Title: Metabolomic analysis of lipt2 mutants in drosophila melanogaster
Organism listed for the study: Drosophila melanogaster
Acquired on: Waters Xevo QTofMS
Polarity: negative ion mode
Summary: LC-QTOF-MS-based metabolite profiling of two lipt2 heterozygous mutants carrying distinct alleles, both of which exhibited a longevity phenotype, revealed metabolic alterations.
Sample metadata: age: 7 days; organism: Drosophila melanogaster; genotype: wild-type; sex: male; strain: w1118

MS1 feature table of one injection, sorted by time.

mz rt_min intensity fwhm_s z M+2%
130.944 16.69 2.8e2 41 - -
125.043 16.69 5.4e1 4 - -
101.934 16.69 4.5e1 34 - -
523.007 16.69 4.3e1 3 - -
141.016 16.70 4.6e3 3 - -
223.019 16.70 4.2e2 3 - -
305.025 16.70 3.6e2 3 - -
142.022 16.70 2.6e2 5 1 -
291.009 16.70 2.1e2 4 - -
387.025 16.70 2.0e2 2 - -
209.004 16.70 1.7e2 3 1 -
224.026 16.70 3.6e1 2 - -
156.991 16.73 2.9e2 4 - -
158.994 16.73 2.2e1 6 - -
201.025 16.76 1.1e2 3 - -
217.003 16.77 1.6e3 5 - -
202.987 16.77 7.0e2 5 - -
374.993 16.77 2.9e2 4 - -
360.976 16.77 2.0e2 4 - -
389.969 16.77 8.9e1 5 - -
518.966 16.77 6.9e1 3 - -
220.994 16.77 5.4e1 6 - -
284.990 16.77 4.9e1 6 - -
456.994 16.77 4.2e1 4 - -
376.964 16.77 2.3e1 4 - -
532.979 16.79 6.4e1 3 - -
533.949 16.79 3.8e1 4 - -
504.951 16.79 2.7e1 4 - -
206.978 16.79 2.2e1 4 - -
174.957 16.80 4.1e1 3 - -
231.979 16.83 3.2e2 8 - -
203.949 16.84 5.5e1 4 - -
217.964 16.86 1.5e2 5 - -
159.955 16.86 3.5e1 6 - -
398.951 16.88 1.8e1 11 - -
170.944 16.89 2.8e1 6 - -
110.942 16.89 2.5e1 4 - -
154.932 16.89 2.3e1 5 - -
372.917 16.89 2.3e1 6 - -
126.956 16.89 1.7e1 6 - -
